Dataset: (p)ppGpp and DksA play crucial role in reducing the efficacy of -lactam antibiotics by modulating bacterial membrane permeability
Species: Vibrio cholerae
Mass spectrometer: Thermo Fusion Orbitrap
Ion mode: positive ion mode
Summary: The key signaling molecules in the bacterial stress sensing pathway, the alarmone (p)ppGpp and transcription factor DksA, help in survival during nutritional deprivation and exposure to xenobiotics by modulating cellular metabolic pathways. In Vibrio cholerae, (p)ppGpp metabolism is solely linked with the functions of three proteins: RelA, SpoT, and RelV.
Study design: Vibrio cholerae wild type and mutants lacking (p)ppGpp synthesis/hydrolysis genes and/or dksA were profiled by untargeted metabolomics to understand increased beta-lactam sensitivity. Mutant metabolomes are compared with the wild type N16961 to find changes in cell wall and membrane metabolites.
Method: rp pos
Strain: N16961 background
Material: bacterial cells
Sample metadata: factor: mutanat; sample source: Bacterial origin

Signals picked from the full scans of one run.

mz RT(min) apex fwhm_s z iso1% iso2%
281.0512 3.20 1.0e4 184 - - -
339.0590 3.20 7.2e3 9 - - -
174.1277 3.20 4.9e3 44 - - -
189.1638 3.20 4.6e3 35 - - -
105.0700 3.20 4.2e3 7 - - -
260.1605 3.20 3.9e3 7 - - -
136.1203 3.20 3.9e3 23 - - -
242.2195 3.20 3.6e3 23 - - -
136.0757 3.20 2.9e3 18 - - -
721.2637 3.23 1.1e4 23 1 28 -
299.2946 3.23 9.9e3 135 - - -
191.9719 3.23 7.3e3 186 - - -
272.2665 3.23 4.2e3 46 - - -
206.0668 3.23 2.7e3 12 - - -
130.9652 3.26 1.6e4 12 - - -
99.1170 3.26 1.6e4 154 - - -
194.1621 3.26 5.3e3 119 - - -
131.9505 3.26 4.9e3 37 - - -
143.0340 3.26 3.3e3 16 - - -
153.0547 3.26 3.1e3 7 - - -
95.0857 3.29 3.6e4 28 - - -
165.1638 3.29 6.0e3 81 - - -
392.2879 3.29 4.1e3 30 - - -
161.9814 3.29 3.4e3 18 - - -
280.0968 3.29 3.4e3 14 - - -
332.2879 3.29 3.2e3 11 - - -
127.0503 3.32 2.0e4 9 - - -
431.0682 3.32 6.0e3 55 - - -
383.1678 3.32 4.4e3 48 - - -
148.0605 3.32 3.4e3 18 - - -
95.0493 3.32 3.2e3 12 - - -
276.1555 3.35 2.6e4 9 - - -
225.2213 3.35 8.3e3 147 - - -
223.1603 3.35 7.3e3 27 - - -
455.4073 3.35 6.9e3 73 - - -
171.1016 3.35 6.1e3 37 - - -
243.2319 3.35 5.2e3 42 - - -
115.0389 3.35 5.0e3 14 - - -
203.1642 3.35 4.6e3 51 - - -
161.1325 3.35 3.2e3 18 - - -
233.1497 3.38 1.3e4 9 - - -
227.2370 3.38 1.0e4 182 - - -
253.2163 3.38 7.8e3 283 - - -
118.0686 3.38 5.1e3 112 - - -
237.1845 3.38 4.9e3 34 - - -
318.1661 3.38 4.6e3 7 - - -
253.1800 3.38 3.4e3 12 - - -
103.0391 3.38 2.7e3 12 - - -
248.9674 3.41 9.8e3 74 - - -
239.0950 3.41 7.7e3 147 - - -
373.0808 3.41 6.9e3 42 - - -
113.0235 3.41 5.1e3 21 - - -
74.0683 3.41 4.7e3 80 - - -
375.1016 3.41 4.6e3 32 - - -
282.2793 3.41 4.4e3 74 - - -
223.0966 3.41 4.1e3 42 - - -
187.0965 3.41 3.8e3 34 - - -
359.3158 3.41 3.2e3 9 - - -
141.1638 3.44 2.9e4 186 - - -
141.9587 3.44 1.6e4 198 - - -
130.9653 3.44 1.5e4 37 - - -
316.1743 3.44 1.2e4 11 - - -
228.1707 3.44 9.4e3 12 - - -
119.0704 3.44 5.4e3 154 - - -
203.1431 3.44 4.7e3 30 - - -
259.0926 3.47 1.1e4 9 - - -
464.1436 3.47 1.1e4 277 - - -
375.1875 3.47 9.7e3 7 - - -
115.0389 3.47 6.4e3 18 - - -
113.0190 3.47 5.1e3 51 - - -
226.1590 3.47 4.5e3 55 - - -
187.1693 3.47 4.2e3 64 - - -
173.0801 3.47 4.2e3 16 - - -
241.1799 3.47 4.0e3 50 - - -
151.9746 3.47 3.8e3 58 - - -
374.2035 3.47 3.1e3 9 - - -
163.0754 3.47 2.4e3 12 - - -
333.1769 3.50 2.2e4 11 - - -
159.1016 3.50 6.0e3 174 - - -
159.1128 3.50 4.8e3 51 - - -
177.0071 3.50 4.5e3 19 - - -
179.1795 3.50 4.0e3 80 - - -
178.9638 3.50 3.9e3 46 - - -
284.9286 3.50 3.7e3 19 - - -
96.0890 3.50 3.3e3 60 - - -
306.0809 3.53 3.6e4 7 - - -
141.0910 3.53 9.9e3 12 - - -
183.1015 3.53 9.7e3 39 - - -
137.0962 3.53 8.4e3 81 - - -
288.2031 3.53 6.7e3 11 - - -
166.9863 3.53 5.6e3 74 - - -
137.0598 3.53 5.6e3 18 - - -
172.1414 3.53 4.8e3 16 - - -
279.1009 3.56 1.3e4 9 - - -
299.1264 3.56 6.1e3 159 - - -
177.9924 3.56 5.9e3 64 - - -
116.1071 3.56 5.5e3 73 - - -
659.1475 3.56 5.4e3 14 - - -
225.1962 3.56 5.4e3 161 - - -
199.1329 3.56 5.2e3 28 - - -
203.1067 3.56 3.7e3 18 - - -
306.2428 3.56 3.3e3 23 - - -
175.1106 3.56 2.8e3 25 - - -
260.1606 3.59 2.9e4 7 - - -
320.3160 3.59 1.8e4 106 - - -
460.2517 3.59 1.7e4 7 - - -
230.6294 3.59 1.6e4 7 - - -
139.0182 3.59 1.6e4 186 - - -
654.0960 3.59 7.6e3 19 - - -
118.0500 3.59 6.4e3 62 - - -
159.9692 3.59 6.1e3 41 - - -
142.1672 3.59 5.7e3 44 - - -
332.2796 3.59 5.1e3 140 - - -
322.1068 3.62 1.1e4 11 - - -
181.9872 3.62 1.1e4 275 - - -
107.9669 3.62 9.2e3 35 - - -
404.2142 3.62 6.8e3 12 - - -
76.0395 3.62 6.6e3 181 - - -
191.1795 3.62 4.5e3 50 - - -
117.1023 3.62 4.3e3 55 - - -
205.1223 3.62 3.8e3 37 - - -
198.9849 3.65 1.9e4 62 - - -
317.1821 3.65 1.3e4 9 - - -
453.2142 3.65 1.1e4 5 - - -
184.0581 3.65 6.3e3 41 - - -
169.0859 3.65 5.3e3 81 - - -
173.0805 3.65 5.0e3 16 - - -
520.1392 3.65 4.9e3 25 - - -
304.1504 3.67 1.7e4 9 - - -
680.1103 3.67 1.1e4 34 - - -
279.0646 3.67 1.0e4 7 - - -
161.0122 3.67 8.3e3 298 - - -
302.1348 3.67 7.5e3 9 - - -
449.1217 3.67 6.4e3 25 - - -
128.1152 3.67 5.8e3 145 - - -
203.0162 3.67 5.7e3 28 - - -
155.0703 3.67 4.1e3 44 - - -
180.1363 3.70 3.1e4 9 - - -
441.2977 3.70 1.4e4 80 - - -
140.0319 3.70 9.0e3 30 - - -
280.9937 3.70 5.3e3 42 - - -
246.1813 3.70 4.5e3 9 - - -
691.1025 3.70 4.4e3 14 - - -
128.1071 3.70 4.0e3 39 - - -
234.0973 3.73 2.1e4 28 - - -
141.0910 3.73 9.9e3 30 - - -
217.1071 3.73 5.6e3 46 - - -
214.0897 3.73 5.2e3 143 - - -
241.9540 3.73 5.2e3 18 - - -
256.1601 3.73 4.8e3 37 - - -
148.0605 3.73 4.6e3 9 - - -
237.1852 3.73 4.1e3 9 - - -
197.1168 3.73 3.4e3 12 - - -
314.0914 3.76 3.0e4 12 - - -
129.0547 3.76 2.4e4 7 - - -
318.1661 3.76 1.4e4 7 - - -
276.1554 3.76 1.2e4 11 - - -
417.2457 3.76 1.1e4 7 - - -
223.1604 3.76 5.0e3 12 - - -
147.0139 3.79 7.0e3 57 - - -
431.0859 3.79 4.8e3 27 - - -
100.0758 3.79 4.5e3 50 - - -
134.0355 3.79 4.1e3 12 - - -
150.0059 3.79 4.0e3 12 - - -
280.0967 3.79 3.9e3 11 - - -
102.1278 3.79 3.3e3 16 - - -
219.1339 3.82 2.5e4 12 - - -
297.2289 3.82 1.1e4 9 - - -
317.1821 3.82 1.1e4 5 - - -
430.0887 3.82 6.0e3 158 - - -
208.1778 3.82 5.9e3 39 - - -
205.9877 3.82 4.6e3 16 - - -
278.2327 3.82 4.3e3 11 - - -
229.1799 3.82 3.9e3 14 - - -
303.1663 3.85 8.5e3 14 - - -
346.0549 3.85 8.1e3 32 - - -
402.1621 3.88 1.3e4 12 - - -
213.1486 3.88 6.0e3 113 - - -
381.1882 3.88 6.0e3 9 - - -
241.1798 3.88 4.9e3 23 - - -
353.0405 3.91 4.1e4 7 - - -
290.1710 3.91 2.8e4 9 - - -
314.1459 3.91 2.3e4 5 - - -
565.3210 3.91 2.2e4 7 - - -
385.0572 3.91 2.0e4 7 - - -
369.0131 3.91 1.8e4 7 - - -
329.1569 3.91 1.7e4 7 - - -
356.1565 3.91 1.1e4 7 - - -
153.0538 3.94 3.9e4 11 - - -
261.1446 3.94 3.4e4 5 - - -
403.2302 3.94 2.2e4 5 - - -
378.0811 3.97 2.7e4 7 - - -
368.0515 3.97 1.6e4 7 - - -
320.1817 3.97 1.4e4 9 - - -
387.1221 3.97 1.3e4 9 - - -
306.1660 3.97 8.3e3 9 - - -
165.1274 3.97 4.5e3 25 - - -
666.2828 4.00 4.1e4 7 - - -
322.0549 4.00 2.5e4 7 - - -
260.1605 4.00 2.2e4 9 - - -
880.1896 4.03 4.1e4 14 1 40 -
902.1718 4.03 1.6e4 11 1 63 -
183.1012 4.03 8.6e3 11 - - -
253.2527 4.03 5.1e3 19 - - -
391.1093 4.06 2.0e4 11 - - -
605.6756 4.06 1.4e4 14 2 53 -
405.1247 4.06 8.5e3 58 - - -
128.0707 4.06 7.2e3 213 - - -
924.1537 4.06 6.5e3 12 - - -
100.1122 4.06 5.8e3 18 - - -
211.2057 4.06 5.7e3 50 - - -
276.1191 4.06 5.7e3 14 - - -
199.1329 4.06 5.7e3 32 - - -
140.0319 4.06 5.6e3 14 - - -
476.1878 4.06 5.4e3 9 - - -
214.0896 4.06 4.4e3 7 - - -
299.2946 4.06 4.2e3 18 - - -
86.1047 4.06 3.5e3 16 - - -
173.0788 4.09 1.6e4 9 - - -
468.1021 4.09 1.2e4 23 - - -
480.1284 4.09 9.2e3 12 - - -
151.0965 4.09 8.3e3 177 - - -
280.9936 4.09 6.0e3 21 - - -
421.3221 4.09 5.3e3 16 - - -
245.0997 4.09 5.0e3 11 - - -
446.2246 4.12 1.5e4 7 - - -
189.1234 4.12 1.5e4 12 - - -
110.1047 4.12 4.3e3 18 - - -
359.2106 4.12 3.8e3 16 - - -
195.1233 4.15 3.2e4 7 - - -
737.3201 4.15 2.1e4 5 - - -
271.2268 4.15 1.5e4 477 - - -
302.1716 4.15 8.1e3 12 - - -
114.0551 4.15 7.5e3 266 - - -
149.0961 4.15 4.4e3 14 - - -
149.0449 4.15 4.4e3 14 - - -
169.0860 4.15 3.8e3 9 - - -
290.1711 4.18 3.9e4 9 - - -
318.1660 4.18 3.6e4 9 - - -
165.0910 4.18 2.9e4 18 - - -
130.9652 4.18 1.1e4 28 - - -
237.2213 4.18 1.1e4 30 - - -
222.1125 4.18 7.2e3 28 - - -
248.9673 4.18 5.6e3 19 - - -
223.1604 4.18 5.1e3 16 - - -
159.9692 4.18 4.2e3 14 - - -
118.0500 4.18 4.1e3 18 - - -
304.1504 4.21 1.1e4 7 - - -
184.0581 4.21 8.5e3 19 - - -
476.2352 4.21 5.9e3 19 - - -
174.1278 4.21 5.7e3 55 - - -
277.2487 4.21 5.0e3 41 - - -
313.2140 4.21 5.0e3 18 - - -
80.9480 4.21 4.5e3 14 - - -
203.1067 4.21 3.9e3 12 - - -
375.2239 4.24 3.9e4 11 - - -
464.0816 4.24 3.0e4 11 - - -
235.1540 4.24 6.8e3 37 - - -
137.0600 4.24 5.4e3 25 - - -
159.1016 4.24 5.0e3 19 - - -
165.1638 4.24 4.6e3 18 - - -
348.1594 4.24 4.1e3 19 - - -
136.9896 4.24 4.0e3 14 - - -
590.6704 4.26 3.3e4 9 - - -
354.2137 4.26 1.8e4 7 - - -
139.1482 4.26 1.2e4 23 - - -
601.6615 4.26 1.1e4 19 - - -
227.0638 4.26 9.8e3 19 - - -
203.0162 4.26 7.6e3 188 - - -
240.1651 4.26 5.5e3 21 - - -
128.1152 4.26 4.5e3 7 - - -
479.1431 4.26 3.4e3 11 - - -
793.2735 4.29 1.9e4 9 1 32 -
444.0670 4.29 1.6e4 12 - - -
418.2297 4.29 1.4e4 16 - - -
244.1115 4.29 1.4e4 9 - - -
375.1876 4.29 1.1e4 18 - - -
442.3011 4.29 6.9e3 19 - - -
205.0819 4.29 5.9e3 18 - - -
156.1465 4.29 5.7e3 12 - - -
151.1482 4.29 5.2e3 21 - - -
193.1204 4.29 4.6e3 23 - - -
808.3573 4.32 4.1e4 7 - - -
624.6368 4.32 3.9e4 7 - - -
449.6988 4.32 3.6e4 5 - - -
404.6823 4.32 3.6e4 7 - - -
627.6433 4.32 3.2e4 5 2 47 -
635.6285 4.32 2.2e4 5 - - -
223.1693 4.32 5.9e3 23 - - -
213.1486 4.32 4.5e3 9 - - -
455.6203 4.35 3.4e4 5 - - -
624.1337 4.35 3.0e4 7 - - -
405.1980 4.35 2.6e4 11 - - -
144.0656 4.35 1.6e4 71 - - -
208.1332 4.35 1.2e4 27 - - -
357.2497 4.35 1.1e4 12 - - -
115.0391 4.35 5.2e3 28 - - -
225.1962 4.35 5.0e3 39 - - -
265.2526 4.35 4.7e3 34 - - -
187.0965 4.35 4.7e3 19 - - -
502.6651 4.38 4.2e4 7 2 31 -
165.0910 4.38 2.2e4 28 - - -
409.1819 4.38 1.9e4 7 - - -
586.1883 4.38 1.1e4 23 2 50 -
141.0909 4.38 1.1e4 19 - - -
192.1383 4.38 7.7e3 21 - - -
175.1329 4.38 5.0e3 23 - - -
320.0718 4.41 4.2e4 7 - - -
572.3406 4.41 2.3e4 7 - - -
329.1820 4.41 2.1e4 5 - - -
673.1632 4.41 1.8e4 9 - - -
138.0550 4.41 1.6e4 7 - - -
215.1390 4.44 2.9e4 18 - - -
150.1125 4.44 4.4e3 27 - - -
103.0544 4.47 3.0e4 7 - - -
149.0598 4.47 2.7e4 7 - - -
303.1663 4.47 8.5e3 11 - - -
100.0758 4.50 1.3e4 12 - - -
212.0530 4.50 1.0e4 19 - - -
130.9650 4.50 9.9e3 16 - - -
389.2033 4.50 8.2e3 27 - - -
183.1015 4.50 8.2e3 28 - - -
389.2395 4.50 7.5e3 7 - - -
161.9814 4.50 6.2e3 108 - - -
446.2248 4.53 2.6e4 12 - - -
127.0503 4.53 2.6e4 9 - - -
400.1651 4.53 2.3e4 7 - - -
403.2301 4.53 2.3e4 11 - - -
381.6383 4.53 1.5e4 7 - - -
790.1047 4.53 7.9e3 19 - - -
922.3160 4.53 7.4e3 11 - - -
225.1851 4.53 5.6e3 55 - - -
235.2462 4.53 5.0e3 64 - - -
155.0703 4.53 4.9e3 41 - - -
173.0802 4.53 3.7e3 21 - - -
768.1226 4.56 3.6e4 9 1 26 -
359.2290 4.56 7.6e3 7 - - -
332.2797 4.56 5.2e3 55 - - -
311.6873 4.59 1.4e4 7 - - -
120.9808 4.59 1.1e4 11 - - -
419.2138 4.59 1.1e4 16 - - -
357.0668 4.59 4.5e3 50 - - -
72.0809 4.59 4.1e3 12 - - -
286.1762 4.62 1.5e4 9 - - -
302.1714 4.62 1.3e4 11 - - -
361.2084 4.62 1.1e4 14 - - -
86.0602 4.62 5.9e3 64 - - -
442.3010 4.62 4.9e3 23 - - -
229.1799 4.62 4.3e3 16 - - -
116.0166 4.62 4.2e3 11 - - -
239.0950 4.62 4.0e3 19 - - -
121.0077 4.65 2.4e4 365 - - -
479.2431 4.65 2.0e4 7 - - -
345.2133 4.65 1.9e4 9 - - -
290.1711 4.65 1.6e4 7 - - -
317.1821 4.65 1.6e4 16 - - -
390.1872 4.65 1.2e4 14 - - -
343.1976 4.65 9.0e3 19 - - -
385.2559 4.65 7.6e3 12 - - -
304.1326 4.65 7.2e3 9 - - -
163.1481 4.65 5.9e3 14 - - -
411.0208 4.65 5.6e3 23 - - -
385.6954 4.65 5.4e3 11 - - -
173.0288 4.65 4.2e3 19 - - -
236.2091 4.65 4.2e3 18 - - -
547.1648 4.68 3.3e4 7 - - -
417.2346 4.68 3.2e4 7 - - -
432.2454 4.68 1.7e4 12 - - -
421.3222 4.68 6.3e3 25 - - -
243.2319 4.68 5.7e3 21 - - -
394.3471 4.68 5.5e3 37 - - -
281.0513 4.68 4.8e3 19 - - -
246.1448 4.71 2.9e4 5 - - -
248.9674 4.71 6.7e3 35 - - -
398.1562 4.71 6.1e3 7 - - -
227.2370 4.71 5.6e3 27 - - -
253.2526 4.71 4.6e3 37 - - -
251.2006 4.71 4.5e3 14 - - -
392.2878 4.71 3.5e3 16 - - -
362.1381 4.74 4.1e4 7 - - -
344.1818 4.74 5.8e3 7 - - -
252.1887 4.74 3.4e3 18 - - -
403.2189 4.77 4.0e4 11 - - -
548.0904 4.77 2.1e4 9 - - -
316.1868 4.77 1.5e4 19 - - -
183.1014 4.77 9.0e3 16 - - -
433.2297 4.77 6.1e3 11 - - -
241.2049 4.77 5.5e3 18 - - -
282.2793 4.77 5.1e3 27 - - -
455.4073 4.77 4.5e3 21 - - -
243.1340 4.80 1.2e4 9 - - -
130.9652 4.80 1.0e4 14 - - -
563.5549 4.80 9.7e3 30 2 68 -
376.1538 4.80 7.4e3 9 - - -
205.9877 4.80 6.2e3 41 - - -
156.1465 4.80 5.3e3 50 - - -
237.1834 4.80 5.2e3 35 - - -
86.0966 4.80 4.6e3 21 - - -
205.1223 4.80 4.0e3 16 - - -
517.7539 4.83 3.8e4 5 - - -
